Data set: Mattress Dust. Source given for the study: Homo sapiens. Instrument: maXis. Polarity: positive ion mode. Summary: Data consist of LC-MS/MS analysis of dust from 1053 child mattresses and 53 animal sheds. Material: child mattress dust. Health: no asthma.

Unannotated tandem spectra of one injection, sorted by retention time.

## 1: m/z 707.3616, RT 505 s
177.116:2 587.409:2 707.361:100

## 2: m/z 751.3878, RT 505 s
631.442:3 632.444:2 649.441:2 650.450:3 651.458:4 751.386:100

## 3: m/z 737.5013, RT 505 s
737.500:100

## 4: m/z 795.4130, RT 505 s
694.487:5 695.480:4 795.413:100

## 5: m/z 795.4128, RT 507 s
795.412:100 795.538:22

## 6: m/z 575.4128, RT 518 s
283.264:5 575.412:100

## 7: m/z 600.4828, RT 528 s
125.099:4 215.128:100 216.133:14 217.139:3 311.294:96 312.298:20 313.299:6 600.482:29

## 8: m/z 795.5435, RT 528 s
425.212:12 426.219:3 795.542:100

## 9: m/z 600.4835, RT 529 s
215.129:90 216.132:12 311.294:100 312.298:28 600.484:27

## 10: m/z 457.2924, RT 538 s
315.219:6 339.326:10 340.328:5 455.339:6 457.292:100

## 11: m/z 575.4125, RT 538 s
575.413:100

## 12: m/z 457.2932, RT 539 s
339.324:25 340.330:5 457.292:100

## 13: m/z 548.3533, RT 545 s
133.086:5 545.351:4 548.353:100

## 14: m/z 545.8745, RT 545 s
166.089:100 333.187:74

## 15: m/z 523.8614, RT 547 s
133.088:85 177.110:100 333.182:94

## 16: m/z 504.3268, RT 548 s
133.086:7 144.076:8 311.295:6 421.192:5 439.199:6 481.260:5 504.328:100

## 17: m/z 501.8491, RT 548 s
133.084:60 144.079:80 166.090:81 333.188:72 359.243:61 421.189:100 439.206:93

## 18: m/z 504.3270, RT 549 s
133.085:7 315.219:7 341.231:7 359.249:9 421.193:11 439.202:8 504.326:100

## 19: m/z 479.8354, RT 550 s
133.086:71 160.971:42 162.990:100 181.004:41 359.208:56 421.191:37

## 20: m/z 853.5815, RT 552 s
808.001:8 853.585:100

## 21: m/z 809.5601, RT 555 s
133.086:1 809.558:100

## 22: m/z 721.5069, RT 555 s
721.507:100

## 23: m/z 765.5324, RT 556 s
283.261:2 765.531:100

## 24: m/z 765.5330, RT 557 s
765.271:1 765.531:100

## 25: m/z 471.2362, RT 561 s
142.939:14 353.341:9 391.281:6 471.235:100

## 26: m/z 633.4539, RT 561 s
311.294:2 633.454:100

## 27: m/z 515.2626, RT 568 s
142.939:7 395.311:7 397.270:5 435.301:6 436.316:3 515.263:100

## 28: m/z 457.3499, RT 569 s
457.350:100

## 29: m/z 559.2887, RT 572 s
142.939:4 439.340:8 440.342:3 479.331:3 555.873:2 556.361:3 556.861:2 557.398:2 559.288:100

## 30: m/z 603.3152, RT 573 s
195.058:1 483.363:6 484.370:2 523.357:3 603.315:100

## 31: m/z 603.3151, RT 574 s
142.941:1 265.109:1 483.368:8 484.363:2 523.356:3 524.358:1 603.315:100

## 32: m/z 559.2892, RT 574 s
439.341:7 479.338:4 559.290:100

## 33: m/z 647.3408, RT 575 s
527.394:5 528.393:3 644.432:2 647.340:100

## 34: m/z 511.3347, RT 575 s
511.336:100

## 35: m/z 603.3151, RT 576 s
483.370:6 603.315:100

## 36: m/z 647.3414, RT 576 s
527.389:8 644.444:5 647.339:100

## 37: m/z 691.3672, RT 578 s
325.268:4 367.183:3 571.414:4 691.365:100

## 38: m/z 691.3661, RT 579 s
571.415:6 691.365:100

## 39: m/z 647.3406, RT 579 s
527.384:11 528.393:4 647.341:100

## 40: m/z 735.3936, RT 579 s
325.273:3 429.259:3 430.263:3 436.342:6 437.341:2 735.391:100

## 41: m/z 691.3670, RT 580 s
571.417:6 572.420:3 689.463:2 691.365:100

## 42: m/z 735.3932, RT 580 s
615.444:2 735.393:100

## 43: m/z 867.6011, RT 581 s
867.469:19 867.601:100

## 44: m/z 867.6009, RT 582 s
735.381:2 867.601:100

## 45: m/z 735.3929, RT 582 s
166.088:4 615.444:3 735.391:100

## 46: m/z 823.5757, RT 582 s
823.446:42 823.574:100

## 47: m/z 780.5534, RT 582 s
184.074:10 780.552:100

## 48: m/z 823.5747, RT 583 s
823.445:22 823.574:100

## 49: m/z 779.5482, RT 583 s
779.419:66 779.547:100

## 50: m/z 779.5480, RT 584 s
184.073:1 693.985:1 779.549:100

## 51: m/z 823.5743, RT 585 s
823.448:10 823.574:100

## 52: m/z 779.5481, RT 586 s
184.076:1 779.548:100

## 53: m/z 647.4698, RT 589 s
647.470:100

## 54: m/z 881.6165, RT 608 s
881.617:100

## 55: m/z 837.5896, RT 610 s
837.454:3 837.591:100

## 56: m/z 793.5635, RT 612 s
793.564:100

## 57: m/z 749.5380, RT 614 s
749.537:100

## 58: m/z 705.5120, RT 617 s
309.280:3 705.512:100

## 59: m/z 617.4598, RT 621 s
617.459:100

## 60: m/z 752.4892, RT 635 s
144.077:6 177.115:6 752.489:100

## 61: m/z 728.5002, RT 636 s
144.077:64 166.093:76 177.112:100 333.188:72

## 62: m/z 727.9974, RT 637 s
117.091:52 133.086:55 144.077:100 166.092:81 188.101:55 377.225:41

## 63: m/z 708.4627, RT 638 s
133.086:2 144.077:3 166.089:3 188.104:3 309.281:3 311.292:5 708.464:100

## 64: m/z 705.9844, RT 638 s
133.087:100 144.077:62 166.090:39 177.114:54 188.105:29 309.285:45 311.298:29 323.257:49 377.214:37 703.499:52

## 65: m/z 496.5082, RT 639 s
283.262:7 311.295:100 312.298:32 496.508:42

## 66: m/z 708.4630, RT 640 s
144.078:4 166.090:5 177.115:4 188.104:5 309.277:5 311.295:7 323.261:4 705.500:4 708.461:100

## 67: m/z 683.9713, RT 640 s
133.086:79 144.079:67 177.113:64 221.140:50 283.262:100 311.294:61 325.272:87 680.446:87 681.445:79

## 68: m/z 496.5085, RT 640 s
311.295:100 312.298:35 496.510:42

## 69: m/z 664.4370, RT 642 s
133.085:3 144.078:4 377.213:3 664.438:100

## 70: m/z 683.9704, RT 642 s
133.085:45 144.075:92 166.090:68 188.103:46 283.261:100 311.291:49 325.277:47 680.446:44

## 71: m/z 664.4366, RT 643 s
133.086:2 144.078:2 177.113:3 188.106:2 377.221:3 664.436:100

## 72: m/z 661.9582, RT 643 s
133.086:13 144.075:16 166.091:13 177.113:22 221.138:9 333.183:12 659.469:100

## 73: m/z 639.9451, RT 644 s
133.085:100 166.090:91 177.114:65 253.216:71 307.263:58 309.280:50 377.215:60

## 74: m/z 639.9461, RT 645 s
133.088:53 144.079:100 177.111:70 253.218:55 307.265:42 309.274:42 377.212:51
